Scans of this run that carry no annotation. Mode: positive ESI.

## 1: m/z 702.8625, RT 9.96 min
mz: 226.9512,158.9639,90.9765,362.9258,294.9383,430.9127
intensity: 999,515,365,216,63,61

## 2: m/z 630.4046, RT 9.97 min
mz: 377.2657,630.4047,577.3484,595.3592,359.2553,559.3380,463.2464,481.2561,263.1612
intensity: 999,891,173,154,145,52,28,26,24

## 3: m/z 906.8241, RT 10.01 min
mz: 226.9513,158.9639,90.9764,362.9261,430.9132,294.9384,498.9023
intensity: 999,399,243,217,180,37,34

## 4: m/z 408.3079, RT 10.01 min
mz: 81.0185,250.1772,94.0262,266.1723,221.1747,206.1509,164.1047,150.0887,236.1617,178.1200,192.1357,108.0416,136.0733,248.1612,122.0575,134.8631,294.2786,323.3691,336.4075,166.9957
intensity: 999,947,439,307,260,205,163,157,149,140,108,99,96,78,65,51,49,44,42,39

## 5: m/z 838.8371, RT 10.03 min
mz: 226.9513,158.9639,362.9260,90.9765,430.9137,294.9374,498.9001
intensity: 999,466,239,236,218,56,23

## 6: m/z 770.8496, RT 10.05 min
mz: 226.9512,158.9639,90.9765,362.9258,430.9125,294.9383
intensity: 999,520,369,215,105,38

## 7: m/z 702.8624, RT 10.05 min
mz: 226.9512,158.9639,90.9765,362.9259,430.9122,294.9379
intensity: 999,490,361,215,66,53

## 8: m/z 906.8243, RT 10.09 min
mz: 226.9513,158.9639,90.9766,362.9257,430.9129,294.9377,498.8972
intensity: 999,459,255,234,194,48,32

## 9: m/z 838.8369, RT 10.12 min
mz: 226.9513,158.9639,90.9765,362.9259,430.9133,294.9400,498.9014
intensity: 999,429,264,263,215,48,25

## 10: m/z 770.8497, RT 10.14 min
mz: 226.9512,158.9639,90.9765,362.9258,430.9132,294.9392
intensity: 999,460,308,209,139,40

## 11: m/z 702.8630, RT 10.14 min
mz: 226.9512,158.9638,90.9765,362.9256,294.9384,430.9124
intensity: 999,544,374,224,55,51

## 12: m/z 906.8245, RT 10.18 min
mz: 226.9512,158.9639,90.9764,362.9261,430.9139,498.8990,294.9393
intensity: 999,375,226,218,207,45,27

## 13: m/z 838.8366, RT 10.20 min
mz: 226.9512,158.9638,90.9765,362.9258,430.9130,294.9385
intensity: 999,449,272,230,214,49

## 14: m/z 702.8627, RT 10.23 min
mz: 226.9513,158.9639,90.9765,362.9258,294.9388,430.9124
intensity: 999,518,365,217,63,61

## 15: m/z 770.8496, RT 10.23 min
mz: 226.9513,158.9639,90.9766,362.9260,430.9135,294.9381
intensity: 999,456,365,236,117,39

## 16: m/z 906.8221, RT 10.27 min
mz: 226.9512,158.9638,362.9261,90.9765,430.9139,294.9372,498.9001
intensity: 999,397,252,232,145,46,30

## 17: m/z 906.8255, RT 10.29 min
mz: 226.9513,158.9639,90.9765,362.9263,430.9136,294.9377,498.9019
intensity: 999,407,258,213,187,37,32

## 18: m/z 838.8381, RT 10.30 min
mz: 226.9513,158.9639,90.9765,362.9261,430.9130,294.9384,498.9016
intensity: 999,446,282,260,226,44,21

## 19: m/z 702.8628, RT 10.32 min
mz: 226.9513,158.9639,90.9766,362.9261,430.9127,294.9384
intensity: 999,544,405,194,60,56

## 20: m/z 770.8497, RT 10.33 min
mz: 226.9512,158.9639,90.9765,362.9260,430.9131,294.9395
intensity: 999,446,341,212,109,40

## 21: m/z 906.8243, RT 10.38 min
mz: 226.9512,158.9638,90.9765,362.9258,430.9130,294.9393,498.8991
intensity: 999,415,262,250,224,44,38

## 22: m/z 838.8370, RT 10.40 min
mz: 226.9512,158.9639,90.9765,362.9259,430.9130,294.9384,498.8987
intensity: 999,438,278,236,198,48,23

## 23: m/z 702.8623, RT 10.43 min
mz: 226.9512,158.9638,90.9765,362.9257,430.9131,294.9383
intensity: 999,535,395,205,62,56

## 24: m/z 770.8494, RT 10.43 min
mz: 226.9513,158.9639,90.9765,362.9259,430.9130,294.9385
intensity: 999,476,339,222,116,45

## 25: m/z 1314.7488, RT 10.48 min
mz: 226.9513,158.9639,362.9251,90.9766,430.9136,294.9385,498.8984,634.8729,566.8911,702.8609,194.8460,615.0629,580.2188,154.0637
intensity: 999,311,195,167,149,52,41,36,33,29,25,23,21,21

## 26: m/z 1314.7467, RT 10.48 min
mz: 226.9513,158.9639,362.9260,90.9765,430.9113,498.9006,294.9387,566.8883,91.8641,634.8781,279.1137,168.0506
intensity: 999,303,239,202,131,76,39,38,38,36,24,23

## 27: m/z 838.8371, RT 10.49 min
mz: 226.9512,158.9638,90.9765,362.9258,430.9131,294.9384,498.9005
intensity: 999,428,287,241,196,49,23

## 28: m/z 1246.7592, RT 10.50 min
mz: 226.9513,158.9640,362.9263,90.9765,430.9134,566.8865,498.9008,294.9388,529.8004,634.8725,629.9596,82.8686
intensity: 999,295,189,186,172,69,48,44,26,23,23,20

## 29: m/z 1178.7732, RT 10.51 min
mz: 226.9511,158.9638,90.9764,362.9262,430.9136,498.9023,294.9387,566.8865,634.8742
intensity: 999,321,205,195,155,57,47,37,26

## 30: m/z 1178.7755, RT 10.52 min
mz: 226.9512,158.9638,362.9261,90.9765,430.9136,498.8985,566.8892,294.9385
intensity: 999,331,225,223,169,61,57,50

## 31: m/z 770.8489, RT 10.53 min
mz: 226.9512,158.9639,90.9765,362.9258,430.9130,294.9386
intensity: 999,502,330,220,115,40

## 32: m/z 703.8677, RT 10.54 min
mz: 91.0572,357.0675,226.9511,355.0695,299.0603,361.0256,285.0089,359.0277,223.0633,356.0701,158.9639,301.0590,167.0552,90.9764,227.9545,360.0284,287.0069,431.0863,225.0423,300.0621,286.0096,371.1004
intensity: 999,715,681,624,605,490,479,461,431,408,404,358,323,323,308,297,280,275,264,263,221,199

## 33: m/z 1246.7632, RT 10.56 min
mz: 226.9512,158.9640,362.9257,90.9765,430.9139,498.9015,566.8873,294.9390,702.8665,634.8782,1049.1466,847.3192
intensity: 999,344,242,206,175,60,56,48,40,23,20,20

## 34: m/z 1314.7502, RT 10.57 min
mz: 226.9512,158.9640,362.9264,90.9764,430.9123,294.9381,498.9016,634.8796,566.8901,97.9505,462.3687,377.3954,87.0541,99.8602,263.1538
intensity: 999,314,214,187,177,53,53,53,39,27,25,24,23,21,21

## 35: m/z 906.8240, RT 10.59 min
mz: 226.9512,158.9638,90.9765,362.9258,430.9130,294.9391,498.8998
intensity: 999,456,306,222,210,39,30

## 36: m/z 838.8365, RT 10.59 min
mz: 226.9512,158.9638,90.9765,362.9256,430.9130,294.9383,498.8996
intensity: 999,446,278,266,214,53,29

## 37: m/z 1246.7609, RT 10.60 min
mz: 226.9513,158.9639,362.9255,90.9764,430.9135,566.8880,498.9024,634.8754,294.9362
intensity: 999,349,240,209,169,73,66,36,35

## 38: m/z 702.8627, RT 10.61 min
mz: 226.9512,158.9638,90.9765,362.9257,430.9129,294.9386
intensity: 999,515,379,216,62,50

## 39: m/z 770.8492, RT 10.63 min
mz: 226.9512,158.9638,90.9765,362.9258,430.9129,294.9385
intensity: 999,475,335,223,118,39

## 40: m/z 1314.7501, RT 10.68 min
mz: 226.9514,158.9641,362.9267,430.9136,90.9766,566.8912,498.8987,91.8704,294.9380,931.2441,956.7398,702.8586,928.3141,411.9612,455.3329,784.7313
intensity: 999,291,175,164,149,55,42,32,30,26,22,22,22,21,21,21

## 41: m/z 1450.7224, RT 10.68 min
mz: 226.9512,90.9766,158.9641,362.9277,430.9124,853.1279,701.1777,115.9897
intensity: 999,286,273,227,117,60,58,48

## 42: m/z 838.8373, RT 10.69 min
mz: 226.9513,158.9639,90.9765,362.9261,430.9133,294.9384,498.9014
intensity: 999,431,267,242,204,46,24

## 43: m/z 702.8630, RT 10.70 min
mz: 226.9514,158.9640,90.9766,362.9261,430.9133,294.9385
intensity: 999,476,357,202,62,55

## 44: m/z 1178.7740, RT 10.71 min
mz: 226.9514,158.9641,90.9766,362.9259,430.9137,498.8988,566.8866,294.9382,634.8732
intensity: 999,388,225,176,145,51,43,30,25

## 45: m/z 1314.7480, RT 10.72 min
mz: 226.9512,158.9639,362.9256,90.9766,430.9134,566.8876,702.8677,634.8757,498.9026,294.9370,1286.4033,389.3968
intensity: 999,272,212,186,152,44,39,37,36,27,27,22

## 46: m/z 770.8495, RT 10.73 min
mz: 226.9514,158.9640,90.9766,362.9260,430.9134,294.9387
intensity: 999,485,338,211,114,43

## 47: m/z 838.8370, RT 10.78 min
mz: 226.9514,158.9640,90.9766,362.9261,430.9134,294.9386,498.9013
intensity: 999,448,290,253,206,58,26

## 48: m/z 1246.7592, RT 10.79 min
mz: 226.9514,158.9641,362.9262,90.9766,430.9133,566.8888,294.9388,498.9032
intensity: 999,343,227,180,137,57,54,41

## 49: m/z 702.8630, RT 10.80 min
mz: 226.9513,158.9639,90.9765,362.9259,430.9133,294.9385
intensity: 999,520,376,208,65,55

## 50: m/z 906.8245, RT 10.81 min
mz: 226.9513,158.9639,90.9765,362.9259,430.9132,294.9385,498.8997
intensity: 999,430,268,238,215,38,36

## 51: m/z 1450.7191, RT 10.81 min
mz: 226.9516,158.9639,362.9268,90.9768,430.9144,498.8987,643.8728,291.1807,477.4409,295.3355,157.0076
intensity: 999,240,150,148,138,60,55,38,36,35,33

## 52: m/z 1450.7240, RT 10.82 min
mz: 226.9513,158.9641,362.9268,90.9767,430.9141,226.9725,294.9392,1187.3573,844.1339,1002.9680,512.3555,106.9722,154.1855
intensity: 999,326,183,176,156,80,63,52,51,49,45,39,39

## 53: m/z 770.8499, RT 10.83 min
mz: 226.9513,158.9639,90.9765,362.9260,430.9132,294.9384
intensity: 999,486,347,227,111,38

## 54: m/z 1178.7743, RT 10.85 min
mz: 226.9514,158.9639,362.9258,90.9766,430.9130,498.9002,566.8862,294.9388,634.8760
intensity: 999,350,245,215,183,69,50,45,28

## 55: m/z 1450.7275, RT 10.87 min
mz: 226.9514,158.9639,362.9266,90.9764,430.9139,226.9725,294.9388,498.8934,480.3014,368.0426,405.6976,85.0628,107.8628
intensity: 999,357,323,282,185,87,65,59,53,52,51,44,43

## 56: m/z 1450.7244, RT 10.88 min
mz: 226.9513,158.9642,362.9267,90.9767,430.9106,91.8698,528.3657,1431.4510,386.1519,287.0967,97.9784,80.9357
intensity: 999,253,234,128,128,80,47,46,43,41,39,32

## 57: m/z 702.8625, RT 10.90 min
mz: 226.9513,158.9639,90.9765,362.9259,294.9387,430.9135
intensity: 999,511,377,209,57,52

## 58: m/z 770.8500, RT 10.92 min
mz: 226.9513,158.9639,90.9765,362.9260,430.9132,294.9385
intensity: 999,465,329,243,122,39

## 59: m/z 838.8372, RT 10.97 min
mz: 226.9513,158.9639,90.9765,362.9259,430.9131,294.9384,498.9007
intensity: 999,440,282,263,220,43,23

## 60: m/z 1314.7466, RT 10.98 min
mz: 226.9513,158.9638,90.9766,362.9261,430.9144,498.9003,294.9386,702.8574,566.8906,91.8707,634.8705
intensity: 999,299,189,183,119,51,47,35,34,31,26

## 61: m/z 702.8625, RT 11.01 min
mz: 226.9513,158.9639,90.9765,362.9260,430.9131,294.9385
intensity: 999,504,362,210,61,54

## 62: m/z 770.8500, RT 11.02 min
mz: 226.9513,158.9639,90.9765,362.9259,430.9132,294.9385
intensity: 999,475,326,231,102,40

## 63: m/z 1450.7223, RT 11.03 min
mz: 226.9514,158.9637,362.9258,90.9764,430.9138,294.9394,247.2971,1261.1346,831.6829,919.8525,169.8686,152.1263,240.8824,780.5325
intensity: 999,239,212,164,145,50,49,48,41,40,38,38,37,37

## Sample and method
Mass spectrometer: Q Exactive
Treatment: post-column sodium acetate
Material: NIH natural product standard mixture
Study: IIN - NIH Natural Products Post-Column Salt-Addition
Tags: NIH Natural Product Library, MS/MS, Salt Adducts, Ion Identity Networking
Repository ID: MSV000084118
